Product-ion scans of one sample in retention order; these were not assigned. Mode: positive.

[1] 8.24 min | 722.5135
++++ > 50 %	626.5168	642.5143
+++ 20–50 %	625.4938	627.5264	643.5201
++ 5–20 %	124.9916	169.1942	214.1530	598.5012	599.4839	644.5159	647.4677	661.3433	719.3160
+ ≤ 5 %	145.1252	177.1090	228.1387	250.0458	270.2212	393.2361	415.2554	643.3700

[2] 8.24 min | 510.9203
++++ > 50 %	115.1098	173.1543	233.1709	269.7200
+++ 20–50 %	117.0895	175.1336	214.1562	231.1976	241.1955	272.1930	289.2354	298.7430	347.2814	465.3328	508.4236
++ 5–20 %	159.1409	193.1417	327.7613	371.2380	429.3038	462.3494	462.8567

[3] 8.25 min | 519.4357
++++ > 50 %	510.8919	511.3930
+++ 20–50 %	115.1110	173.1537	231.1947	511.8960	513.3675
++ 5–20 %	117.0904	174.1556	175.1334	214.1555	233.1756	241.2010	243.1745	269.7184	272.1967	298.7396	299.2449	327.7604	512.3942	513.8724	514.3730

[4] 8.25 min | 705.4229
++++ > 50 %	585.4332
+++ 20–50 %	586.4365
++ 5–20 %	142.9401	195.0608	239.0832	265.1002	365.1363	601.4357	603.4404	604.4476	605.4524	625.4216	625.4882
+ ≤ 5 %	221.0771	283.1117	287.1453	361.2732	541.4055	581.4627	583.5042	587.4373	617.3318

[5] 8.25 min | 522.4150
++++ > 50 %	173.1535	510.8936	511.3936	513.3719	519.4047
+++ 20–50 %	115.1116	214.1553	231.1946	243.1756	269.7194	511.8940	513.8696	519.9066	520.4046
++ 5–20 %	117.0905	174.1567	233.1748	251.1822	298.7429	327.7626	512.3958	514.3738

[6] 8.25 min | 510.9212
++++ > 50 %	173.1537
+++ 20–50 %	115.1118	117.0910	214.1547	231.1964	233.1737	241.1991	243.1734	269.7202	298.7409	299.2449	462.3510	465.3345
++ 5–20 %	116.1160	174.1564	175.1350	212.1723	289.2375	347.2804	405.3211	462.8463	463.3585

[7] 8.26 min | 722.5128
++++ > 50 %	642.5142
+++ 20–50 %	643.5191
++ 5–20 %	625.4867	626.5143	644.5148	647.4688
+ ≤ 5 %	133.0849	209.0284	339.2618	598.4935	645.5112	719.4663

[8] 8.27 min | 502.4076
++++ > 50 %	115.1109	117.0906	173.1529	175.1320	233.1754	291.2156	499.3943
+++ 20–50 %	174.1552	231.1972	349.2552	407.2995	500.3942
++ 5–20 %	115.0771	133.0872	203.1646	232.1799	350.2606	367.2699	462.3547	464.8250	465.3432	483.3580

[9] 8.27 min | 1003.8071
++++ > 50 %	173.1542	231.1960	906.6688
+++ 20–50 %	115.1119	289.2376	347.2764	911.6250
++ 5–20 %	117.0895	174.1567	175.1319	232.1979	233.1758	273.2037	290.2373	291.2162	349.2559	405.3251	463.3539	907.6757	908.6869	912.6283	987.6527

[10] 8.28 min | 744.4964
++++ > 50 %	647.4719
+++ 20–50 %	173.1541	231.1953	648.4738
++ 5–20 %	115.1116	117.0895	174.1573	175.1320	214.1541	233.1759	241.1975	243.1781	269.7204	289.2386	347.2762	629.4568	649.4769
+ ≤ 5 %	291.2131	298.7386	327.7588	405.3237	663.4385

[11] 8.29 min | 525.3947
++++ > 50 %	522.3851
+++ 20–50 %	173.1540	513.8724	521.8842	522.8862
++ 5–20 %	115.1114	185.1340	214.1544	231.1944	243.1749	272.1970	272.7010	301.2173	513.3703	514.3743	514.8732	523.3865	523.8842
+ ≤ 5 %	117.0911	174.1557	233.1720	301.7173

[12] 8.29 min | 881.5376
++++ > 50 %	761.5370	762.5420	779.5524	780.5561	781.5599	793.4393
+++ 20–50 %	673.4805	749.4088	758.6008	782.5599	794.4383	795.4265	878.4166
++ 5–20 %	311.1677	353.1534	675.5037	763.5578	775.3880	801.5928	802.5999	879.6282	879.9440

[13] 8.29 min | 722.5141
++++ > 50 %	642.5167
+++ 20–50 %	643.5192
++ 5–20 %	198.1029	337.1048	445.3323	625.4828	626.4821	626.5234	644.5193	647.4650	719.5048
+ ≤ 5 %	132.9908	147.1152	177.1261	243.1805	266.8786	283.2715	291.2168	303.2195	415.2774	640.3702	647.5343

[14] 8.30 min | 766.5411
++++ > 50 %	686.5428
+++ 20–50 %	670.5457
++ 5–20 %	107.0858	133.0872	136.0762	174.1592	175.1325	185.1395	207.0013	233.1794	260.1977	301.2252	403.2821	534.8181	669.5143	671.5515	687.5471	688.5421	691.5056	763.5017	764.5010	765.0154

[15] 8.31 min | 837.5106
++++ > 50 %	717.5122
+++ 20–50 %	718.5142	736.5250	737.5329
++ 5–20 %	283.1059	287.1474	310.2054	320.0432	363.2598	365.2785	719.5164	735.5195	736.1313	738.5341	749.4089	750.4136	757.5419
+ ≤ 5 %	231.0669	233.1782	237.0803	634.6773	757.6254

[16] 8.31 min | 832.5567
++++ > 50 %	735.5219
+++ 20–50 %	736.5267
++ 5–20 %	717.5121	731.5662	737.5306	749.4121
+ ≤ 5 %	117.0919	133.0871	707.4639	732.5684	733.5655	751.5043	830.6536

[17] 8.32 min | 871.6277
++++ > 50 %	774.5925	779.5480
+++ 20–50 %	775.5937
++ 5–20 %	124.9916	133.0839	134.0867	173.1557	177.1074	191.1290	262.2026	297.0746	357.2937	379.2059	414.2107	598.8058	724.2156	735.5195	745.6068	776.5923	780.5609	781.6505	859.5242

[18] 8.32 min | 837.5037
++++ > 50 %	717.5126	736.5206
+++ 20–50 %	714.5732	718.5195	737.5312
++ 5–20 %	137.1125	193.0427	222.1428	269.7116	298.7458	301.2113	327.1423	356.7791	524.3680	707.4663	735.5247	749.4157	757.0197	757.5583	758.5725	822.4004	835.9283

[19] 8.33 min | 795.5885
++++ > 50 %	793.4377
+++ 20–50 %	673.4868
++ 5–20 %	239.0816	287.1427	674.4902	675.4855
+ ≤ 5 %	117.0898	122.0682	142.9397	157.1183	171.1341	176.1272	204.9867	221.0743	255.1648	284.1186	628.9454	630.4595	676.4989	713.5480	748.9657	793.9943

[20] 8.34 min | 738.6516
++++ > 50 %	145.1219
+++ 20–50 %	117.0893	146.1270	173.1522	175.1310	217.1799	233.1735	269.7199	289.2372	291.2159	361.2932	722.5814
++ 5–20 %	115.1134	173.1180	231.1956	241.2016	347.2833	356.7806	433.3440	577.4725	721.5892	723.5857

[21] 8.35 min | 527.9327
++++ > 50 %	524.8627
+++ 20–50 %	524.3612	525.3610	525.8632
++ 5–20 %	121.0992	226.1491	280.1846	378.3121	395.2296	506.3556	518.8882	519.3841	519.8849	521.3607
+ ≤ 5 %	141.1152	169.0933	175.1470	333.7887	486.7789	511.2977	520.3876	524.4218

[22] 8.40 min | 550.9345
++++ > 50 %	539.9113	540.4106	548.4286	548.5031	548.9282	549.4273
+++ 20–50 %	231.1931	301.7116	535.4605	540.9141	542.3907	543.3803
++ 5–20 %	115.1085	173.1522	269.7202	282.2798	301.2214	485.3362	510.8955	536.4592	539.5082	542.8904

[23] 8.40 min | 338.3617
++++ > 50 %	321.3120
+++ 20–50 %	97.1051	128.1024	151.1013	153.1218	170.1560	212.1993	221.2220	226.2118	254.2825	259.2138	303.3024	323.3236

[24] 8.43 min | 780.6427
++++ > 50 %	115.1131	117.0950	173.1534	233.1721	337.1023	365.1310	463.3588	523.4714
+++ 20–50 %	133.0848	174.1512	175.1286	192.1570	193.1946	255.2313	283.2655	296.2630	311.2097	371.2320	466.3809	640.6819	772.0728	778.6702

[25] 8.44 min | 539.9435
++++ > 50 %	115.1107	173.1525	231.1940	269.7185
+++ 20–50 %	117.0899	175.1323	233.1730	241.2000	272.1966	289.2361	327.7612	405.3185
++ 5–20 %	157.1224	174.1555	270.2222	291.2168	298.7400	301.2137	330.2387	336.7594	347.2858	348.2819

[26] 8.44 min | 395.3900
++++ > 50 %	159.1168	393.2948
+++ 20–50 %	131.0862	143.0871	145.1016	147.1170	157.1005	213.1629	233.2269	235.2401	247.2410	275.2709	289.2906
++ 5–20 %	93.0714	111.1158	150.0250	152.1002	177.0969	178.9618	201.1602	203.1756	297.2542

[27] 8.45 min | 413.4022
++++ > 50 %	395.3690
+++ 20–50 %	105.0709	117.0697	157.1034	159.1169	177.1311	235.2412	241.1907	273.2188	396.3694
++ 5–20 %	93.0705	120.0928	130.0760	133.1032	136.1226	158.1065	161.1343	171.1159	219.1718	301.1418	397.3696	411.3672

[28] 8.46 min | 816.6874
++++ > 50 %	228.2056	814.6259
+++ 20–50 %	161.1234	226.8074	227.1309	227.1993	397.2361	632.3605	742.8030
++ 5–20 %	89.0599	105.0301	133.0908	135.1039	229.2121	255.2251	310.1584	323.1344	477.3450	553.3719	561.3983	690.5247	776.8279

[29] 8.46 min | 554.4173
++++ > 50 %	550.9045	551.4062	551.9069
+++ 20–50 %	542.3910	542.8936	552.4082
++ 5–20 %	115.1118	173.1548	214.1539	233.1721	243.1763	272.1972	543.3962	543.8935
+ ≤ 5 %	117.0913	185.1341	231.1953	272.6996	301.2161	330.7404	544.3981	552.9099

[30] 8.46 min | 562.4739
++++ > 50 %	173.1522	551.3823	559.3920	559.8882
+++ 20–50 %	115.1126	133.0917	139.1032	142.1137	209.0296	231.1979	280.1918	339.2302	408.8226	540.2155	550.3788	553.9351	554.4286	554.9210	560.3749	560.8716
++ 5–20 %	234.1599	356.8505

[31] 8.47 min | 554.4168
++++ > 50 %	550.9045	551.4055	551.9064
+++ 20–50 %	542.3901	542.8925	552.4101
++ 5–20 %	115.1104	173.1536	214.1547	231.1938	243.1757	272.1973	301.2183	543.3945	552.9073
+ ≤ 5 %	117.0910	174.1574	301.7169	429.2810	543.8939

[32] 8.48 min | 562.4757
++++ > 50 %	553.9324	554.4266	558.8889	559.3910	560.3634
+++ 20–50 %	115.1111	117.0904	222.1427	231.1925	247.0449	283.7434	400.3249	405.3127	406.1817	539.9048	542.3921	550.8845	551.3779	551.4279	554.9354	559.8914	560.8574

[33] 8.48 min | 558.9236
++++ > 50 %	550.3743	550.8801	553.9268
+++ 20–50 %	539.9097	551.3869	554.4284	554.9305
++ 5–20 %	115.1104	173.1516	207.1071	210.1712	231.1999	280.1979	309.7016	315.1467	367.7526	423.1728	472.0354	512.8814	551.8610	555.9196	556.4322

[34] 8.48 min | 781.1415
++++ > 50 %	173.1535	777.5644	778.5770
+++ 20–50 %	115.1124	231.1954	255.2327	553.3851	553.8991	772.5992	779.5721
++ 5–20 %	117.0973	118.0945	175.1297	234.1769	283.1509	291.2234	297.1363	613.4360	654.4175	691.7476	741.5192	777.6620

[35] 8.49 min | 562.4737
++++ > 50 %	553.9269	554.4263	559.3935	559.8947
+++ 20–50 %	173.1527	367.2535	539.9073	550.3840	550.8816	551.3803	558.8967	560.3870	560.8950
++ 5–20 %	174.1600	222.1369	231.1950	245.2248	251.1611	280.1932	365.1493	551.8951	560.5743

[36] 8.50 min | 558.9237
++++ > 50 %	173.1561	550.3790
+++ 20–50 %	115.1077	174.1550	231.2008	280.1801	307.1023	309.1020	309.2025	338.2317	550.8799	551.3863	553.9280	555.3903
++ 5–20 %	249.0610	251.1652	289.2354	368.2410	423.3488	426.2910	554.4278	556.4209

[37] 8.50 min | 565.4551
++++ > 50 %	553.9257	562.4424	562.9427	563.4456
+++ 20–50 %	539.9116	554.9257	561.8721
++ 5–20 %	117.0899	173.1539	175.1310	233.1793	289.2430	497.3769	540.4139	542.9130	543.4041	554.4281	555.4345	562.3757	562.8688	563.0106	563.9495

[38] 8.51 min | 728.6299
++++ > 50 %	133.0855	177.1141	711.5622	712.5563
+++ 20–50 %	203.0670	221.1322	249.1507	266.1580	277.9131	283.2682	363.2297	365.1427	381.1133	387.3682	398.2632	417.2594	424.8228	553.8583	553.8893	562.3881	573.4749	725.5168

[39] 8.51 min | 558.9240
++++ > 50 %	173.1538	550.3788	550.8804	553.9299
+++ 20–50 %	115.1105	117.0899	231.1982	289.2358	481.2199	550.0704	551.3820	554.4332	555.8898
++ 5–20 %	204.0258	249.0409	251.1664	252.1630	309.1999	385.7928	396.7688	552.3989	555.3817

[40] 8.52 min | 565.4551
++++ > 50 %	562.4424	562.9443	563.4445
+++ 20–50 %	540.4250	561.8595	562.3755	562.8721	563.9470
++ 5–20 %	115.1093	173.1544	174.1635	234.1782	251.1286	307.2347	314.2440	486.3757	539.9185	540.9025	543.2003	553.9243	554.4391	563.3951

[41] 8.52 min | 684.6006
++++ > 50 %	667.5360
+++ 20–50 %	668.5419
++ 5–20 %	117.0891	147.1007	175.1313	187.1086	205.1462	221.1376	239.1605	341.3379	384.9303	396.2225	404.1450	532.9300	553.3907	570.3464	654.3212	662.6421	668.6384	669.5474	672.3192	682.4611

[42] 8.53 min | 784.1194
++++ > 50 %	781.0948	781.6006
+++ 20–50 %	780.5916
++ 5–20 %	115.1116	117.0916	173.1532	231.1949	233.1749	782.0987	782.5923
+ ≤ 5 %	175.1358	269.7248	337.1061	371.2458	487.3187	677.4738	772.0919	781.8342	782.2599

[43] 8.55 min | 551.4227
++++ > 50 %	173.1536	539.9133	540.4155	542.3901	548.4269	548.9287
+++ 20–50 %	115.1112	214.1542	540.9160	542.8929	549.4303
++ 5–20 %	117.0903	174.1566	175.1327	231.1956	233.1749	269.7191	272.1976	298.7418	301.2173	541.4160	543.3949

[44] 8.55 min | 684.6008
++++ > 50 %	341.3442	667.5350	668.5328
+++ 20–50 %	134.0937	139.0821	177.1059	180.9568	184.2290	216.9172	255.1554	291.2168	313.1172	323.2382	396.2977	397.2363	430.1337	473.1810	483.3682	511.3610	601.3144	624.5359	667.4771

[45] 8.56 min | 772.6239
++++ > 50 %	115.1099	117.0909	173.1539	231.1947	233.1759
+++ 20–50 %	115.0721	159.1362	174.1574	191.1607	214.1566	269.7151	289.2386	290.2405	298.7371	327.7549	328.2633	336.7704	414.8374	444.3566	452.8656	543.3903	735.0645

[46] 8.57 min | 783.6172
++++ > 50 %	780.5951	781.0963	781.5965
++ 5–20 %	115.1130	117.0889	173.1530	231.1952	782.0980
+ ≤ 5 %	175.1338	233.1777

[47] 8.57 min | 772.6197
++++ > 50 %	115.1115	173.1526
+++ 20–50 %	117.0907	175.1288	231.1947	233.1734	269.7216	289.2387	290.2473	298.7410	327.7626	386.3047	417.3042	473.3650	545.4641
++ 5–20 %	145.1254	232.1973	241.2015	243.1712	249.2010	385.8399	542.3806

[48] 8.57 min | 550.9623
++++ > 50 %	539.9144	540.4129	548.4279	548.9261
+++ 20–50 %	115.1116	173.1544	540.9161	542.3916	542.8925	549.4280
++ 5–20 %	214.1544	231.1959	233.1767	241.1984	243.1760	269.7214	270.2189	289.2365	298.7399	301.2215	327.7624	371.2380

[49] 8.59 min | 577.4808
++++ > 50 %	568.9355
+++ 20–50 %	173.1550	214.1503	569.4378	569.9363
++ 5–20 %	115.1113	117.0911	148.9658	243.1729	243.9097	269.7178	298.7400	301.2220	310.2287	330.2392	336.7669	368.2717	386.8012	538.4230	570.4338	571.4157	575.3990

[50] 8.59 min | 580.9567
++++ > 50 %	571.9147	577.4532	577.9515	578.4523
+++ 20–50 %	173.1527	214.1564	269.7171	568.9343	569.4328	569.9383	571.4072	572.4262	578.9519
++ 5–20 %	133.0895	253.2188	277.2243	290.2406	301.2113	330.2400	390.2616	499.2789	579.4199

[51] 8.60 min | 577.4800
++++ > 50 %	568.9349	569.4368
+++ 20–50 %	117.0906	173.1535	569.9357	571.4077
++ 5–20 %	115.1099	157.1219	175.1345	231.1961	233.1745	241.1958	243.1788	269.7198	298.7388	299.2432	327.7610	347.2775	443.8468	570.4392	571.9070	574.4169

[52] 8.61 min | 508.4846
++++ > 50 %	491.4317	492.4322
++ 5–20 %	127.1548	133.0862	137.1312	147.1128	151.1015	175.1313	183.2103	203.1861	207.1724	221.1365	223.1515	231.1880	239.1458	240.1516	249.1759	307.2383	341.3365	359.1980	490.0658	493.4343

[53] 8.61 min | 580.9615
++++ > 50 %	569.4358	571.4094	577.4480	577.9491	578.4505
+++ 20–50 %	115.1113	173.1534	568.9344	569.9365	571.9108	572.4125	578.9545
++ 5–20 %	231.1939	233.1755	269.7202	270.2246	327.7605	369.2627	371.2400	405.3205	499.2671	570.4362

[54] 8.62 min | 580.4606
++++ > 50 %	577.4486	577.9498
+++ 20–50 %	173.1527	568.9344	569.4369	578.4507
++ 5–20 %	115.1113	117.0903	175.1332	214.1558	231.1944	243.1759	269.7184	270.2216	272.1965	289.2356	298.7373	569.9393	571.4133	571.9140	572.4201	578.9518

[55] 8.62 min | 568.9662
++++ > 50 %	173.1537	231.1946	269.7184
+++ 20–50 %	115.1136	117.0922	175.1320	233.1773	241.1985	270.2175	272.6965	289.2375	298.7395	301.2191	309.2313	330.2394
++ 5–20 %	174.1551	193.1394	251.1900	272.1961	299.2471	312.2277	560.4171

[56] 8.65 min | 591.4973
++++ > 50 %	582.9523	583.4501
+++ 20–50 %	310.2056	580.4025	580.9097	587.9192	588.4120	588.9010	589.4133
++ 5–20 %	117.0911	123.9402	174.1540	209.0774	215.1725	231.2008	249.1497	307.0674	309.7033	493.3941	539.4255	550.8585	568.9440

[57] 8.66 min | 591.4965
++++ > 50 %	579.9012	582.9534	588.4069	588.9075
+++ 20–50 %	117.0899	173.1511	231.1923	289.2385	568.9419	579.3965	583.4491	587.9136	589.3796	589.4083
++ 5–20 %	115.1106	241.2001	281.3072	289.7256	308.2425	365.1366	523.4758	583.9464

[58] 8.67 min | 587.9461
++++ > 50 %	173.1504	579.4033	579.9000	582.9494	583.4470	584.4057
+++ 20–50 %	115.1111	117.0890	214.1500	247.0453	251.1643	269.7279	290.1115	369.2371	398.2589	405.3152	568.9366	569.4205	580.4028	586.0991
++ 5–20 %	231.1968	252.1626

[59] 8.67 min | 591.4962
++++ > 50 %	173.1553	582.9525	583.4514	588.4125	588.9070	589.4195
+++ 20–50 %	115.1128	231.1958	289.2393	579.3959	580.4027	587.9141
++ 5–20 %	117.0901	232.1934	233.1760	251.1596	347.2820	568.9443	569.4397	583.9573	588.5169	589.8970

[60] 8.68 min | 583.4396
++++ > 50 %	579.9255	580.4280	580.9279
+++ 20–50 %	581.4289
++ 5–20 %	173.1535	214.1545	272.1962	571.4123	571.9146	572.4164
+ ≤ 5 %	115.1112	231.1938	243.1765	301.2163	572.9190	581.9303

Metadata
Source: Homo sapiens
Acquired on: maXis
Study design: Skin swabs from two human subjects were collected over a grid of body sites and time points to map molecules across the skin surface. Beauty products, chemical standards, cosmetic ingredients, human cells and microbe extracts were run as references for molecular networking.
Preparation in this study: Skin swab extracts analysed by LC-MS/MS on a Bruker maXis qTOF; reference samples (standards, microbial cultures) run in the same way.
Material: skin swab
Data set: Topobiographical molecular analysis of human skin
